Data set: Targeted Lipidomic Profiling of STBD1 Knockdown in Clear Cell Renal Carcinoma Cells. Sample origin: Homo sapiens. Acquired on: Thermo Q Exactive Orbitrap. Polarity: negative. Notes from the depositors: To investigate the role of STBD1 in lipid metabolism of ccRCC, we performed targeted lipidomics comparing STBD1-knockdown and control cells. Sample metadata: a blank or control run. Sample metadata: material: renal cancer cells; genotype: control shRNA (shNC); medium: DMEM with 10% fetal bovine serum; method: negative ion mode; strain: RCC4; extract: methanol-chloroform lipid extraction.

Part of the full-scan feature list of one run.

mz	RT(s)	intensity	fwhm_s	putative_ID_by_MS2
574.925	531	2.4e5	9
1178.188	531	2.3e5	8
576.154	531	2.1e5	9
1179.990	531	1.6e5	9
795.595	531	1.2e5	9
575.539	533	1.0e8	8
797.604	533	4.0e7	9
746.513	533	4.4e6	8
796.598	533	2.5e6	11
529.533	533	2.4e6	8
1175.776	533	1.2e6	8	C73H107O12-
674.455	533	7.2e5	8
1550.210	533	6.9e5	9
1068.059	533	5.0e5	6
434.783	533	4.2e5	8
799.241	533	2.7e5	8
664.427	533	1.9e5	11
434.380	533	1.5e5	8
911.583	533	1.4e5	11
1686.182	533	1.2e5	11
565.510	534	7.9e6	8
574.533	534	6.0e6	8
643.526	534	7.2e5	9
689.516	534	6.6e5	8
564.503	534	6.1e5	8
737.583	534	5.8e5	9
614.549	534	5.5e5	8
814.501	534	3.2e5	8
812.544	534	3.1e5	16
1618.196	534	3.1e5	9
573.526	534	2.8e5	6
864.585	534	2.4e5	11
609.459	534	2.4e5	11
823.716	534	2.4e5	8
619.564	534	2.2e5	8
795.970	534	2.1e5	8
617.549	534	2.0e5	6
236.105	534	1.5e5	17
601.536	534	1.4e5	6
810.566	534	1.3e5	9
221.154	534	1.2e5	16
746.579	536	3.1e6	8	C41H80NO10-
592.529	536	1.2e6	9
790.561	536	8.9e5	11
934.582	536	4.4e5	19
568.493	536	2.5e5	6
611.458	536	1.8e5	11
772.529	538	1.0e6	10	C45H75NO7P-
740.524	538	9.4e5	8	PE 36:3, C41H76NO8P [M-H]-
736.550	538	7.3e5	10
855.562	538	2.7e5	16
814.564	538	2.6e5	6
1002.570	538	1.5e5	21
840.516	538	1.4e5	8
887.566	539	1.0e6	8
913.581	539	5.4e5	8	PI 40:4, C49H87O13P [M-H]-
854.592	539	4.3e5	13	PC 38:4, C46H84NO8P [M+HCOO]-
256.955	539	1.2e5	32
598.506	541	1.7e5	5
955.553	541	1.3e5	6
816.576	542	6.3e5	13	PC 35:2, C43H82NO8P [M+HCOO]-
884.564	542	1.3e5	11
764.524	544	1.6e6	7	PE 38:5, C43H76NO8P [M-H]-
837.550	544	5.3e5	8	PI 34:0, C43H83O13P [M-H]-
832.511	544	2.5e5	7
875.567	544	1.2e5	10	PI 37:2, C46H85O13P [M-H]-
758.579	546	2.3e5	8	C42H80NO10-
939.597	546	2.1e5	6	PI 42:5, C51H89O13P [M-H]-
709.552	549	3.3e6	8
777.539	549	5.7e5	8
812.581	549	3.6e5	11	C44H82NO7P [M+HCOO]-
845.527	549	2.8e5	6
708.546	549	2.0e5	8
913.516	549	1.3e5	6
762.566	550	4.4e5	21
838.597	550	2.5e5	13	C46H84NO7P [M+HCOO]-
863.565	552	6.9e6	8
931.553	552	7.3e5	8	C46H85NaO15P-
672.498	552	3.6e5	8
999.540	552	2.9e5	8
1067.528	552	1.4e5	8
702.508	552	1.2e5	10
722.513	554	5.8e6	8	C41H73NO7P-
790.501	554	8.7e5	8
858.488	554	4.4e5	10
926.476	554	1.8e5	10
766.539	555	3.3e5	10
878.592	555	3.0e5	10
901.582	555	2.4e5	7	PI 39:3, C48H87O13P [M-H]-
748.529	557	3.6e6	10
816.517	557	6.1e5	10
884.504	557	2.6e5	10
728.524	557	2.6e5	12	C40H75NO8P-
934.648	557	1.5e5	8
952.492	557	1.5e5	8
577.555	559	3.0e5	8
865.591	559	2.0e5	8
567.526	559	1.7e5	5
775.597	560	4.2e5	10	SM 36:1;O2, C41H83N2O6P [M+HCOO]-
774.545	560	3.8e5	8
316.948	560	1.3e5	11
889.582	562	1.0e6	10	PI 38:2, C47H87O13P [M-H]-
880.607	562	3.5e5	11	PC 40:5, C48H86NO8P [M+HCOO]-
788.580	562	3.3e5	15
914.535	562	2.5e5	8
957.568	562	1.4e5	8	C48H87NaO15P-
778.561	564	3.5e6	10
846.548	564	5.2e5	10
982.522	564	1.2e5	8
768.531	564	1.2e5	8
724.529	565	9.7e5	8	C41H75NO7P-
792.515	565	1.3e5	8	C42H76NNaO9P-
750.543	567	9.1e5	10
698.513	567	4.7e5	10	C39H74NO7P [M-H]-
906.623	567	2.7e5	10	C51H89NO10P-
1008.538	567	2.6e5	21
862.535	567	2.2e5	15
856.534	567	1.4e5	11
818.531	567	1.3e5	6
788.545	568	3.8e6	11
872.564	568	2.3e6	13
940.551	568	6.4e5	16
794.548	568	4.9e5	13
803.574	568	1.6e5	7
804.498	568	1.5e5	10
934.534	568	1.3e5	16
760.529	568	1.3e5	8	C44H76NO7P [M-H]-
1548.122	568	1.2e5	8
804.576	570	2.4e7	10
775.549	570	6.6e5	11	PG 36:1, C42H81O10P [M-H]-
1564.153	570	3.9e5	8
744.555	570	3.3e5	11
1632.141	570	1.7e5	8
858.526	570	1.7e5	8
814.561	570	1.6e5	21	PS 38:2, C44H82NO10P [M-H]-
811.531	570	1.5e5	16
582.511	573	1.6e7	8	C35H68NO5-
572.482	573	2.6e6	8
854.591	573	5.8e5	10	PC 38:4, C46H84NO8P [M+HCOO]-
536.505	573	5.6e5	6
599.501	573	5.0e5	6
650.498	573	3.2e5	8
621.521	573	2.5e5	6
681.427	573	2.5e5	6
1590.169	573	2.1e5	10
770.572	573	1.7e5	11
206.972	573	1.6e5	117
671.399	573	1.4e5	6
696.488	573	1.3e5	10
830.592	575	1.1e7	11	PC 36:2, C44H84NO8P [M+HCOO]-
898.579	575	1.3e6	13
820.563	575	2.3e5	15
838.622	575	2.0e5	8
802.561	575	1.7e5	16	C43H82NO10P [M-H]-
748.529	576	2.2e6	10	C43H75NO7P-
816.517	576	2.8e5	8
774.545	576	2.2e5	8
888.550	576	1.5e5	11
736.528	576	1.3e5	8
966.566	578	4.8e5	13
690.508	580	2.1e5	8	C37H73NO8P-
1034.554	580	1.6e5	15
814.597	580	1.4e5	15
617.583	580	1.2e5	7
840.581	581	1.5e5	6
877.581	581	1.2e5	10	PI 37:1, C46H87O13P [M-H]-
772.595	583	1.0e6	8	C43H82NO10-
762.568	583	2.9e5	6
608.526	583	2.8e5	6
818.571	583	1.3e5	8	PE 42:6, C47H82NO8P [M-H]-
598.498	583	1.2e5	8
724.529	585	6.3e5	10
716.524	586	4.4e6	10
784.511	586	6.7e5	10
852.499	586	2.6e5	10
777.613	586	1.9e5	10	SM 36:0;O2, C41H85N2O6P [M+HCOO]-
915.600	586	1.6e5	7	PI 40:3, C49H89O13P [M-H]-
920.486	586	1.4e5	10
1464.895	588	9.8e5	7
736.529	588	2.3e5	8
1532.881	588	1.8e5	7
686.513	588	1.3e5	10	C38H74NO7P [M-H]-
766.539	589	4.4e6	8
834.527	589	6.0e5	8
750.543	589	5.7e5	11	C43H77NO7P-
902.514	589	2.6e5	8
742.540	591	1.2e7	8
792.554	591	9.5e5	8	PE 40:5, C45H80NO8P [M-H]-
1438.879	591	3.3e5	7
762.542	591	1.3e5	7
810.527	593	1.8e6	10
878.514	593	7.6e5	10
946.502	593	3.3e5	11
800.498	593	2.4e5	10
860.542	593	1.4e5	8
872.499	593	1.2e5	8
1261.815	594	7.1e5	8
1329.801	594	1.4e5	7
1014.488	594	1.4e5	11
1235.799	596	2.4e5	8
